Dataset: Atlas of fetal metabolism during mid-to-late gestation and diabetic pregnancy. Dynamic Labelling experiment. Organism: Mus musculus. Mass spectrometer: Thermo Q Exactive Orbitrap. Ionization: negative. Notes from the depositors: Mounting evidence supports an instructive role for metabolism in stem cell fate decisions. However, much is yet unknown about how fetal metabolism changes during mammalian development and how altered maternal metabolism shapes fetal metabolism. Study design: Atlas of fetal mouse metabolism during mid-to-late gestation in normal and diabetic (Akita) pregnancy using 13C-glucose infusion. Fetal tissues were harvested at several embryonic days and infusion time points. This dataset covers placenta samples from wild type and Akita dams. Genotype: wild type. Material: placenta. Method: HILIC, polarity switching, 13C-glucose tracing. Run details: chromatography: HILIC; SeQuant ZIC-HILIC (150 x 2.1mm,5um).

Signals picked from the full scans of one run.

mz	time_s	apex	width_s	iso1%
227.0916	1237	8.0e3	33	-
489.8618	1237	7.1e3	29	-
374.8515	1240	1.4e4	303	-
172.9815	1240	8.5e3	39	-
255.0390	1240	7.3e3	29	-
292.8908	1240	7.3e3	20	-
277.8999	1243	8.0e3	49	-
340.9082	1247	9.9e3	56	-
432.8256	1247	9.2e3	78	-
514.8160	1250	1.6e4	253	-
125.0595	1250	1.0e4	260	-
290.8877	1250	9.2e3	20	-
196.9275	1250	8.1e3	39	-
200.9563	1253	4.5e4	395	-
105.9346	1253	1.2e4	92	-
343.8701	1253	9.1e3	39	-
145.9823	1253	8.9e3	33	-
316.9050	1253	8.6e3	33	-
133.0507	1253	8.5e3	30	-
367.8532	1253	7.8e3	20	-
145.0969	1257	9.9e3	85	-
480.8322	1257	9.8e3	26	-
235.1331	1257	8.1e3	92	-
314.8971	1260	1.4e4	230	-
336.8792	1260	8.8e3	98	-
196.9479	1260	8.2e3	20	-
434.8621	1260	7.8e3	46	-
195.9508	1263	1.2e4	317	-
130.0497	1263	1.1e4	300	-
448.8361	1263	1.0e4	46	-
76.9810	1263	8.9e3	108	-
469.9766	1266	2.0e4	300	-
386.8463	1266	1.2e4	56	-
274.9368	1270	9.9e3	43	-
354.8776	1273	1.3e5	354	-
158.9428	1273	7.1e3	46	-
255.9180	1276	4.1e4	337	-
221.1173	1276	8.2e3	36	-
280.9148	1279	8.1e3	46	-
254.9307	1286	4.5e4	237	-
415.8440	1286	1.8e4	303	-
507.9614	1286	1.8e4	256	-
370.8925	1289	4.3e4	201	-
296.8744	1289	3.2e4	313	-
155.9581	1289	2.5e4	250	-
220.9477	1289	1.4e4	323	-
81.0444	1289	9.7e3	29	-
122.0316	1289	9.5e3	86	-
492.8612	1289	9.1e3	62	-
332.9081	1292	2.9e4	237	-
330.8589	1292	2.6e4	210	-
552.8000	1292	2.5e4	237	-
352.8409	1292	1.8e4	310	-
210.9253	1292	1.2e4	283	-
97.0281	1292	9.7e3	112	-
374.8767	1292	9.4e3	86	-
184.1080	1292	8.4e3	128	-
352.8823	1296	3.4e4	201	-
316.8819	1296	3.3e4	293	-
270.8930	1296	2.9e4	250	-
198.9656	1296	2.1e4	283	-
644.8167	1296	1.3e4	174	-
412.8613	1296	1.2e4	112	-
548.8290	1296	1.0e4	79	-
172.9914	1296	9.6e3	56	-
269.1026	1296	9.0e3	23	-
585.9391	1296	7.4e3	43	-
118.0077	1299	9.7e4	385	-
191.0186	1299	9.2e4	174	12
448.8699	1299	4.8e4	174	23
252.9439	1299	3.8e4	247	-
288.0697	1299	2.4e4	234	-
630.7768	1299	2.2e4	240	-
484.8781	1299	2.0e4	36	-
432.8545	1299	1.4e4	253	-
214.9380	1299	1.4e4	227	-
292.8910	1299	1.1e4	36	-
152.0010	1299	1.1e4	128	-
195.0502	1299	7.1e3	26	-
332.8958	1302	5.9e4	290	-
251.9465	1302	5.3e4	253	24
410.8849	1302	3.2e4	224	-
338.8634	1302	1.5e4	334	-
274.8915	1302	1.2e4	244	-
174.9659	1302	1.2e4	194	-
133.9904	1302	9.1e3	16	-
94.9886	1302	8.6e3	79	-
196.9275	1302	7.7e3	33	-
232.9362	1306	1.6e5	257	-
292.9158	1306	6.9e4	198	-
488.8622	1306	3.8e4	234	24
430.8590	1306	2.5e4	184	-
370.8510	1306	2.3e4	300	-
526.8468	1306	2.1e4	178	-
470.8519	1306	2.0e4	231	-
388.0289	1306	1.8e4	283	-
133.0129	1306	1.3e4	310	-
192.9147	1306	1.1e4	237	-
592.7925	1306	8.2e3	85	-
215.0916	1306	7.8e3	30	-
